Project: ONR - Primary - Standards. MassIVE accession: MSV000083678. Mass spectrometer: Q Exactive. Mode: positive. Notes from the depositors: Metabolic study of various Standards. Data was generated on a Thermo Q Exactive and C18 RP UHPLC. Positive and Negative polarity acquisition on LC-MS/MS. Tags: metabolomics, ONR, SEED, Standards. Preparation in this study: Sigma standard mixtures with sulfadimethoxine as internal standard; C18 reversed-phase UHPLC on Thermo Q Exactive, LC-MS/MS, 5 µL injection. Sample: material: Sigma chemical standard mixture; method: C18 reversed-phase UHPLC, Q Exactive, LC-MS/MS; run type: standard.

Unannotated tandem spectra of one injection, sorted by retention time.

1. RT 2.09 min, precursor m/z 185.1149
[84.960,100.0]|[102.970,16.9]|[120.981,4.1]|[125.986,4.9]|[143.997,17.9]|[185.115,30.2].

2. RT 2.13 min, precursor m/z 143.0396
[78.997,5.8]|[84.960,30.5]|[97.008,24.8]|[102.013,6.7]|[102.970,5.0]|[120.024,100.0].

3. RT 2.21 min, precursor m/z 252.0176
[94.923,4.3]|[171.875,4.7]|[229.002,100.0]|[230.003,17.2]|[247.012,29.5].

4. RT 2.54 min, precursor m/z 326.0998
[86.119,5.0]|[114.083,5.0]|[120.045,12.5]|[139.995,5.8]|[149.876,4.8]|[167.161,6.4]|[180.052,25.3]|[208.047,37.6]|[289.727,5.2]|[309.073,100.0]|[319.941,5.2].

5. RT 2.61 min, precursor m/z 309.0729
[114.883,4.4]|[120.045,42.3]|[121.029,42.8]|[180.052,71.6]|[208.047,29.5]|[218.078,5.3]|[234.270,5.7]|[286.292,5.0]|[309.072,100.0].

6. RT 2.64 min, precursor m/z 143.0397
[78.997,6.5]|[79.018,6.6]|[84.960,18.7]|[97.008,25.4]|[102.013,7.3]|[120.024,100.0].

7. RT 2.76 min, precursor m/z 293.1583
[113.842,4.2]|[122.869,4.2]|[141.033,4.4]|[164.075,4.5]|[190.120,10.1]|[204.124,4.3]|[233.126,100.0]|[293.158,74.3].

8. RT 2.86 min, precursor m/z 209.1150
[84.960,100.0]|[102.970,7.3]|[125.986,8.1]|[127.885,4.0]|[143.997,18.9]|[186.965,5.3]|[209.115,49.5].

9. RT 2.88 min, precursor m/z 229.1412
[53.917,4.6]|[67.965,5.1]|[80.901,5.1]|[98.033,5.0]|[229.141,100.0].

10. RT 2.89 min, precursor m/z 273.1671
[112.011,4.7]|[145.869,5.6]|[208.955,18.3]|[232.928,18.5]|[273.167,100.0].

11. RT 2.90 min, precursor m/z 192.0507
[150.045,7.4]|[151.024,26.9]|[151.042,8.4]|[167.056,4.6]|[168.056,19.4]|[169.035,100.0]|[169.052,25.4]|[170.035,12.3]|[171.031,10.5].

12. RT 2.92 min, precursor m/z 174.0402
[122.019,21.8]|[132.003,11.0]|[132.081,10.6]|[150.015,24.5]|[150.974,6.6]|[151.025,27.9]|[168.984,41.9]|[169.035,100.0]|[170.034,4.6].
